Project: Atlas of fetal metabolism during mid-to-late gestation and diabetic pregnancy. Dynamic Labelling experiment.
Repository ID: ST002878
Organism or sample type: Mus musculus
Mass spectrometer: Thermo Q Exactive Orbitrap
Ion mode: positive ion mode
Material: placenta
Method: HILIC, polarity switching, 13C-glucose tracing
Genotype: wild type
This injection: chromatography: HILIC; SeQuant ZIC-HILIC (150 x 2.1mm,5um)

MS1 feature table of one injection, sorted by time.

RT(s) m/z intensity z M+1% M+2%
598 473.973 1.0e4 - - -
598 144.934 7.2e3 - - -
598 397.101 6.2e3 - - -
601 130.086 3.4e4 - - -
601 204.912 2.7e4 - - -
601 386.230 1.1e4 - - -
601 130.122 9.1e3 - - -
601 112.076 8.1e3 - - -
604 227.115 2.7e4 - - -
604 249.071 1.1e4 - - -
604 114.128 4.2e3 - - -
608 142.948 5.4e4 - - -
608 186.911 3.8e4 - - -
608 180.903 1.0e4 - - -
608 185.990 9.1e3 - - -
608 266.896 8.0e3 - - -
608 262.906 6.1e3 - - -
608 202.885 5.8e3 - - -
608 204.922 4.6e3 - - -
608 292.875 3.2e3 - - -
611 226.904 2.2e4 - - -
611 124.937 9.0e3 - - -
611 112.076 6.7e3 - - -
611 284.888 5.6e3 - - -
611 212.953 5.2e3 - - -
611 332.867 5.0e3 - - -
611 306.869 3.4e3 - - -
615 147.112 1.5e4 - - -
615 338.029 1.3e4 - - -
615 242.906 1.2e4 - - -
615 627.198 9.1e3 - - -
615 207.971 6.7e3 - - -
615 290.883 5.2e3 - - -
615 146.925 4.3e3 - - -
615 133.101 3.4e3 - - -
618 612.102 3.2e4 - - -
618 445.163 2.3e4 1 19 -
618 146.165 1.5e4 - - -
618 656.065 7.1e3 - - -
618 234.064 6.0e3 - - -
618 160.901 4.9e3 - - -
618 242.878 4.3e3 - - -
618 85.076 2.9e3 - - -
618 232.040 2.9e3 - - -
622 628.064 5.8e4 1 31 19
622 188.115 5.4e4 2 19 -
622 466.012 5.3e4 1 12 -
622 650.046 3.7e4 1 35 -
622 375.222 3.5e4 - - -
622 609.092 2.8e4 1 31 -
622 152.056 2.6e4 - - -
622 209.068 2.4e4 - - -
622 672.027 1.9e4 - - -
622 634.084 1.1e4 - - -
622 631.073 9.8e3 - - -
622 216.066 8.0e3 - - -
622 694.009 7.4e3 - - -
622 653.056 6.3e3 - - -
622 316.187 3.8e3 - - -
622 332.184 3.5e3 - - -
622 93.070 2.6e3 - - -
622 283.281 2.3e3 - - -
625 484.974 7.4e4 1 14 -
625 193.094 6.1e4 1 10 -
625 212.086 3.0e4 - - -
625 487.994 2.3e4 - - -
625 506.956 2.2e4 - - -
625 102.128 2.1e4 - - -
625 405.198 2.0e4 1 22 -
625 502.000 1.7e4 - - -
625 509.976 9.2e3 - - -
625 550.919 8.9e3 - - -
625 234.066 4.9e3 - - -
625 380.873 3.6e3 - - -
625 96.064 3.4e3 - - -
625 124.097 3.2e3 - - -
625 73.065 3.0e3 - - -
625 170.128 2.7e3 - - -
629 528.937 1.4e4 - - -
629 129.957 3.3e3 - - -
629 209.059 3.2e3 - - -
629 139.086 3.0e3 - - -
632 191.113 6.0e3 - - -
632 125.082 3.3e3 - - -
632 152.070 3.1e3 - - -
635 537.097 3.9e4 2 48 -
635 306.074 2.1e4 - - -
635 378.937 8.6e3 - - -
635 621.190 5.9e3 - - -
635 386.924 4.9e3 - - -
635 173.103 4.6e3 - - -
635 212.060 4.1e3 - - -
635 227.200 3.7e3 - - -
635 128.082 3.5e3 - - -
635 354.209 3.1e3 - - -
635 244.190 2.3e3 - - -
639 205.129 8.4e4 - - -
639 258.979 6.3e4 1 22 19
639 218.025 5.9e4 - - -
639 230.989 4.1e4 - - -
